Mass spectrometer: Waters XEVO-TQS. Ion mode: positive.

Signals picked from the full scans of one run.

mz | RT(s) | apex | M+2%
184.476 | 520 | 1.4e7 | -
117.744 | 520 | 8.5e6 | -
56.009 | 521 | 5.8e7 | -
55.503 | 521 | 2.6e7 | -
141.970 | 521 | 2.2e7 | -
118.060 | 521 | 1.2e7 | -
117.870 | 521 | 1.2e7 | -
117.934 | 521 | 1.1e7 | -
117.681 | 521 | 8.4e6 | -
59.994 | 522 | 2.6e7 | -
146.714 | 522 | 1.8e7 | -
81.247 | 522 | 1.7e7 | -
199.213 | 522 | 1.0e7 | -
198.518 | 522 | 1.0e7 | -
186.689 | 522 | 8.8e6 | -
199.277 | 522 | 8.6e6 | -
157.087 | 522 | 8.5e6 | -
147.283 | 522 | 7.8e6 | -
55.946 | 523 | 6.1e7 | -
141.717 | 523 | 2.0e7 | -
156.644 | 523 | 9.8e6 | -
112.747 | 523 | 9.5e6 | -
141.337 | 523 | 8.1e6 | -
112.367 | 525 | 1.6e7 | -
146.587 | 525 | 1.6e7 | -
146.461 | 525 | 1.3e7 | -
898.221 | 525 | 1.0e7 | -
199.150 | 526 | 1.3e7 | -
759.381 | 526 | 9.3e6 | -
792.272 | 526 | 8.9e6 | -
56.072 | 528 | 5.9e7 | -
139.693 | 528 | 5.0e7 | -
112.051 | 528 | 3.3e7 | -
199.087 | 528 | 1.4e7 | -
901.700 | 528 | 1.1e7 | -
879.371 | 528 | 7.8e6 | -
917.070 | 529 | 9.6e6 | -
849.200 | 529 | 9.6e6 | -
793.854 | 529 | 9.4e6 | -
901.573 | 530 | 1.4e7 | -
901.953 | 531 | 1.4e7 | -
901.889 | 531 | 1.3e7 | -
900.877 | 531 | 1.3e7 | -
364.809 | 532 | 7.6e7 | -
364.873 | 532 | 6.7e7 | -
364.999 | 532 | 6.6e7 | -
365.062 | 532 | 6.4e7 | -
364.746 | 532 | 6.3e7 | -
364.556 | 532 | 6.1e7 | -
364.683 | 532 | 6.0e7 | -
365.189 | 532 | 5.7e7 | -
163.159 | 532 | 5.6e7 | -
162.527 | 532 | 4.0e7 | -
162.464 | 532 | 3.2e7 | -
163.349 | 532 | 2.6e7 | -
60.057 | 532 | 2.2e7 | -
117.997 | 532 | 1.8e7 | -
117.870 | 532 | 1.6e7 | -
118.123 | 532 | 1.4e7 | -
400.041 | 534 | 2.5e7 | -
399.978 | 534 | 2.4e7 | -
399.915 | 534 | 2.4e7 | -
118.060 | 534 | 1.8e7 | -
364.936 | 535 | 7.3e7 | -
365.126 | 535 | 6.7e7 | -
162.970 | 535 | 6.7e7 | -
364.620 | 535 | 6.7e7 | -
162.653 | 535 | 6.3e7 | -
162.780 | 535 | 6.2e7 | -
162.843 | 535 | 5.9e7 | -
162.906 | 535 | 5.9e7 | -
163.096 | 535 | 5.9e7 | -
162.717 | 535 | 5.8e7 | -
162.590 | 535 | 5.7e7 | -
163.033 | 535 | 5.7e7 | -
364.493 | 535 | 5.2e7 | -
365.252 | 535 | 5.0e7 | -
163.223 | 535 | 4.7e7 | -
163.286 | 535 | 4.7e7 | -
364.430 | 535 | 4.1e7 | -
365.315 | 535 | 4.0e7 | -
198.960 | 535 | 1.6e7 | -
875.070 | 535 | 1.5e7 | -
117.807 | 535 | 1.4e7 | -
147.030 | 536 | 1.7e7 | -
875.197 | 537 | 1.3e7 | -
875.260 | 537 | 1.3e7 | -
59.678 | 540 | 2.4e7 | -
60.247 | 540 | 2.1e7 | -
59.551 | 540 | 1.8e7 | -
60.184 | 541 | 2.2e7 | -
90.482 | 542 | 6.5e7 | -
59.867 | 542 | 2.5e7 | -
60.310 | 542 | 1.5e7 | -
145.259 | 544 | 1.8e7 | -
59.931 | 545 | 2.5e7 | -
60.120 | 546 | 2.4e7 | -
301.051 | 547 | 4.4e7 | -
301.114 | 547 | 3.8e7 | -
300.671 | 547 | 3.1e7 | -
